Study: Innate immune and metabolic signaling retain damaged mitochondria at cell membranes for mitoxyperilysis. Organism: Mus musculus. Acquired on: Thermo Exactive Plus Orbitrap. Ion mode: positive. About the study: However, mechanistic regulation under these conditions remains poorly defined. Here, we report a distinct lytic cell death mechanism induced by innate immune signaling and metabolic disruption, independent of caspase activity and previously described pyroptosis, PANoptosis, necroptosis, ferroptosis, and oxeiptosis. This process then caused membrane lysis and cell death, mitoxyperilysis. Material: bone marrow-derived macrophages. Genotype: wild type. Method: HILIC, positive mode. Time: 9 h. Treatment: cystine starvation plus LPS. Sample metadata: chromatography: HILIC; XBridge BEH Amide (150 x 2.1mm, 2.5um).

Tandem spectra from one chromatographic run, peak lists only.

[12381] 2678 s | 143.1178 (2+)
peak	Peak m/z	rel_int
1	55.0545	1
2	57.0701	1
3	58.0734	2
4	59.0606	4
5	71.0604	6
6	72.0807	1
7	84.0808	3
8	85.0648	1
9	96.0808	3
10	97.1010	1
11	100.1119	1
12	102.0913	2
13	125.1073	23
14	143.1179	100

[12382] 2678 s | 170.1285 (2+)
peak	Peak m/z	rel_int
1	59.0606	6
2	68.0495	8
3	70.0652	15
4	92.0494	6
5	93.0572	7
6	111.0916	100
7	112.0756	4
8	170.1289	10

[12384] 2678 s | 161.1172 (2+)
peak	Peak m/z	rel_int
1	55.3392	4
2	57.0701	12
3	65.0604	5
4	66.1779	4
5	66.5971	4
6	66.7763	4
7	70.7871	4
8	74.3955	4
9	77.0618	4
10	87.0440	100
11	106.6950	5
12	109.8227	6
13	110.2076	5
14	113.8500	6
15	117.9898	5
16	135.1400	5
17	158.2536	6
18	172.6832	6

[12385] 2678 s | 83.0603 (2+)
peak	Peak m/z	rel_int
1	53.0025	3
2	53.0389	3
3	55.0545	100
4	56.0497	10
5	83.0603	24

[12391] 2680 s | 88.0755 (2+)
peak	Peak m/z	rel_int
1	70.0652	46
2	71.0491	2
3	72.9980	3
4	88.0757	100

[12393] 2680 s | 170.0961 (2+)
peak	Peak m/z	rel_int
1	59.0606	5
2	68.0496	10
3	70.0652	17
4	92.0494	8
5	93.0572	8
6	111.0917	100
7	112.0756	4
8	170.0964	99

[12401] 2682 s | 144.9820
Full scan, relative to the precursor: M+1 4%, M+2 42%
peak	Peak m/z	rel_int
1	57.0702	3
2	62.9292	15
3	89.0596	3
4	103.9555	4
5	121.9661	100
6	144.9822	2

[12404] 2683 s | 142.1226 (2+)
peak	Peak m/z	rel_int
1	55.0545	42
2	57.0702	100
3	59.0494	3
4	59.0606	7
5	60.0446	9
6	69.0700	2
7	83.0604	2
8	83.0855	11
9	100.0505	14
10	100.0869	16
11	101.0960	6
12	114.0912	6
13	142.1227	9

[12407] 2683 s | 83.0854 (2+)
peak	Peak m/z	rel_int
1	53.0025	4
2	55.0546	100
3	56.0498	16
4	83.0854	5

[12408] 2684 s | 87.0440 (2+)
peak	Peak m/z	rel_int
1	55.4154	3
2	57.7496	3
3	59.0493	15
4	62.2500	3
5	64.7628	3
6	69.0335	4
7	70.0652	31
8	70.8454	3
9	75.3135	3
10	78.8897	3
11	82.2835	3
12	87.0441	100
13	93.0723	3
14	94.8947	3

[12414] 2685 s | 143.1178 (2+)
peak	Peak m/z	rel_int
1	55.0545	1
2	57.0701	2
3	58.0734	1
4	59.0606	4
5	69.0700	1
6	71.0604	5
7	72.0808	1
8	84.0808	4
9	85.0648	1
10	96.0807	3
11	100.1121	1
12	102.0913	3
13	125.1073	25
14	143.1179	100

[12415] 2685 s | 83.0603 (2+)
peak	Peak m/z	rel_int
1	53.0389	3
2	55.0545	100
3	56.0498	16
4	83.0603	31

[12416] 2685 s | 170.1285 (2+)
peak	Peak m/z	rel_int
1	59.0606	5
2	68.0496	7
3	70.0652	13
4	92.0494	8
5	93.0572	7
6	111.0916	100
7	112.0756	4
8	170.1287	10

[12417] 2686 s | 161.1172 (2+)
peak	Peak m/z	rel_int
1	57.0701	11
2	69.7969	5
3	71.2330	6
4	71.4214	5
5	78.6639	5
6	79.0385	6
7	80.2571	5
8	87.0440	100
9	90.8421	5
10	91.6204	18
11	95.1795	5
12	116.0584	5
13	120.0556	8
14	120.7001	5
15	122.3799	5
16	126.6456	5
17	152.8687	5
18	171.2755	6

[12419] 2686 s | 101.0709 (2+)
peak	Peak m/z	rel_int
1	53.0026	5
2	55.0546	31
3	57.0702	100
4	58.0290	3
5	59.0606	66
6	60.0446	25
7	101.0708	4

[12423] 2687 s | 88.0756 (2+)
peak	Peak m/z	rel_int
1	53.0389	2
2	60.0446	1
3	70.0652	40
4	71.0491	2
5	72.9980	4
6	88.0756	100

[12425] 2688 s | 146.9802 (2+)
peak	Peak m/z	rel_int
1	64.9274	16
2	105.9536	4
3	123.9644	100
4	146.9804	3

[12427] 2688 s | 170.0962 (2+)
peak	Peak m/z	rel_int
1	59.0606	5
2	68.0495	7
3	70.0652	12
4	92.0494	7
5	93.0573	8
6	111.0916	90
7	112.0756	4
8	170.0964	100

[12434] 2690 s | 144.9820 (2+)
peak	Peak m/z	rel_int
1	57.0701	3
2	62.9292	14
3	89.0597	3
4	103.9554	4
5	121.9661	100

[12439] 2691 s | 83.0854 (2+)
peak	Peak m/z	rel_int
1	53.0025	3
2	53.0389	3
3	55.0545	100
4	56.0497	13
5	83.0855	8

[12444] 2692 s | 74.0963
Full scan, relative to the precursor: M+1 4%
peak	Peak m/z	rel_int
1	56.0498	1
2	74.0964	100

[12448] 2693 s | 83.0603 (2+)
peak	Peak m/z	rel_int
1	53.0026	3
2	53.0389	5
3	55.0546	100
4	56.0498	20
5	83.0603	38

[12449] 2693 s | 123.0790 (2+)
peak	Peak m/z	rel_int
1	67.0543	2
2	81.0699	13
3	82.0525	100
4	95.0855	6
5	123.0803	26

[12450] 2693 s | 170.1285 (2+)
peak	Peak m/z	rel_int
1	59.0607	5
2	68.0495	7
3	70.0652	13
4	92.0495	8
5	93.0572	9
6	111.0917	100
7	112.0756	4
8	170.1288	11

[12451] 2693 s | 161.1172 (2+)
peak	Peak m/z	rel_int
1	51.0477	7
2	53.9573	7
3	55.0322	7
4	57.0701	34
5	59.0493	9
6	71.0855	8
7	77.6108	7
8	86.6367	7
9	87.0440	100
10	110.9908	9
11	117.7907	8
12	119.0859	10
13	134.0711	12
14	142.0864	8
15	142.3649	8
16	146.9337	9
17	159.0058	9
18	169.3488	8

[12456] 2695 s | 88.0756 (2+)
peak	Peak m/z	rel_int
1	70.0652	44
2	71.0491	3
3	72.9981	3
4	88.0757	100

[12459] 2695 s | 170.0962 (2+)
peak	Peak m/z	rel_int
1	59.0607	5
2	68.0496	8
3	70.0652	13
4	92.0495	8
5	93.0572	7
6	111.0917	87
7	112.0758	3
8	170.0965	100

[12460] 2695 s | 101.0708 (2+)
peak	Peak m/z	rel_int
1	53.0025	7
2	55.0545	23
3	56.0497	2
4	57.0702	100
5	58.0290	2
6	59.0606	76
7	60.0446	26
8	101.0708	6

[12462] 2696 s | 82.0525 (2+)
peak	Peak m/z	rel_int
1	52.0083	32
2	52.4285	32
3	54.0341	64
4	54.4486	33
5	55.0375	55
6	57.2513	33
7	57.4323	32
8	59.8856	33
9	62.3662	36
10	64.5346	33
11	64.6283	33
12	66.5872	33
13	66.7031	32
14	82.0525	100
15	92.7588	36

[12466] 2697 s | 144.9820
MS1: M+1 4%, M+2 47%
peak	Peak m/z	rel_int
1	57.0701	2
2	62.9292	14
3	89.0596	2
4	103.9554	4
5	121.9661	100
6	144.9821	2

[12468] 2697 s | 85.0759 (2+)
peak	Peak m/z	rel_int
1	54.6003	3
2	58.0654	16
3	60.4146	2
4	66.1107	2
5	68.0495	14
6	80.3047	2
7	80.7607	2
8	85.0760	100
9	87.5159	2
10	99.0360	2
11	99.8270	3
12	100.7679	3

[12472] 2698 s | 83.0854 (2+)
peak	Peak m/z	rel_int
1	53.0025	4
2	53.0388	3
3	55.0545	100
4	56.0498	19
5	83.0855	9

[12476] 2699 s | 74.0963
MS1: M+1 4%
peak	Peak m/z	rel_int
1	56.0497	1
2	74.0964	100

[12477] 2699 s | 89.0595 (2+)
peak	Peak m/z	rel_int
1	54.9161	3
2	58.0290	25
3	59.3820	3
4	64.9484	3
5	65.3776	3
6	70.6569	3
7	71.0685	8
8	72.0443	7
9	87.0039	3
10	89.0596	100
11	91.0640	3
12	94.7147	3

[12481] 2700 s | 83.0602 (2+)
peak	Peak m/z	rel_int
1	53.0389	4
2	55.0545	100
3	56.0498	22
4	83.0603	43

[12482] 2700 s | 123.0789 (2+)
peak	Peak m/z	rel_int
1	81.0698	8
2	82.0525	100
3	95.0856	4
4	123.0802	18
